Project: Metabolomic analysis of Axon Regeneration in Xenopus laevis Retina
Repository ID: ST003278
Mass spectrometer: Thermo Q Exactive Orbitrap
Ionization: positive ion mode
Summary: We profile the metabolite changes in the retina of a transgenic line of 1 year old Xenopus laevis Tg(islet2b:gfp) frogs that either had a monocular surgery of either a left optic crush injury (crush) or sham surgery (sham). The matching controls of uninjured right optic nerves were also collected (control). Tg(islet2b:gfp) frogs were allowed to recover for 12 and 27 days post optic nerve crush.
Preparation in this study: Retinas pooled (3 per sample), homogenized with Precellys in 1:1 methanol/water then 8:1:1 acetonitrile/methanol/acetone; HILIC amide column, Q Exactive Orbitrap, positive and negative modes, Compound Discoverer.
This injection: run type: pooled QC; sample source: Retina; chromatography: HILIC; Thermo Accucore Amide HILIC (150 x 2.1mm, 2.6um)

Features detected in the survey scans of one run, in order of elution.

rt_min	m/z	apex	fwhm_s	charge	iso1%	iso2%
3.19	866.5663	2.7e5	16	-	-	-
3.19	312.2885	2.5e5	12	-	-	-
3.19	100.0394	2.4e5	12	-	-	-
3.19	92.7316	2.3e5	12	-	-	-
3.19	378.1969	2.2e5	29	-	-	-
3.19	180.0584	1.9e5	5	-	-	-
3.19	97.8407	1.8e5	14	-	-	-
3.20	792.5874	8.5e5	6	1	37	30
3.20	830.5671	8.3e5	7	1	44	-
3.20	778.5355	8.3e5	7	1	48	-
3.20	838.5361	8.0e5	12	-	-	-
3.20	89.6175	8.0e5	6	-	-	-
3.20	82.0485	7.6e5	22	-	-	-
3.20	818.6033	5.0e5	13	1	77	-
3.20	139.1226	4.3e5	10	-	-	-
3.20	89.7289	4.0e5	6	-	-	-
3.20	790.5721	3.1e5	8	-	-	-
3.20	476.3052	3.0e5	4	-	-	-
3.20	368.4240	3.0e5	5	-	-	-
3.20	89.3934	2.9e5	5	-	-	-
3.20	214.1810	2.6e5	15	-	-	-
3.20	146.1172	2.4e5	6	-	-	-
3.20	319.2945	2.2e5	12	-	-	-
3.20	86.7269	1.7e5	10	-	-	-
3.22	820.5827	2.8e5	5	-	-	-
3.22	81.3936	2.6e5	9	-	-	-
3.22	339.1998	1.3e5	9	-	-	-
3.22	184.1690	1.2e5	13	-	-	-
3.24	787.6018	5.4e5	15	-	-	-
3.24	754.5356	2.8e5	13	-	-	-
3.24	360.2367	1.6e5	13	-	-	-
3.24	84.6195	1.3e5	6	-	-	-
3.26	124.0823	4.4e5	104	-	-	-
3.26	120.0555	3.3e5	86	-	-	-
3.26	789.4536	1.4e5	8	-	-	-
3.27	72.0813	7.3e5	37	-	-	-
3.31	784.5839	4.9e5	15	-	-	-
3.31	89.7289	2.1e5	4	-	-	-
3.31	554.2860	1.6e5	14	-	-	-
3.31	97.6173	1.5e5	7	-	-	-
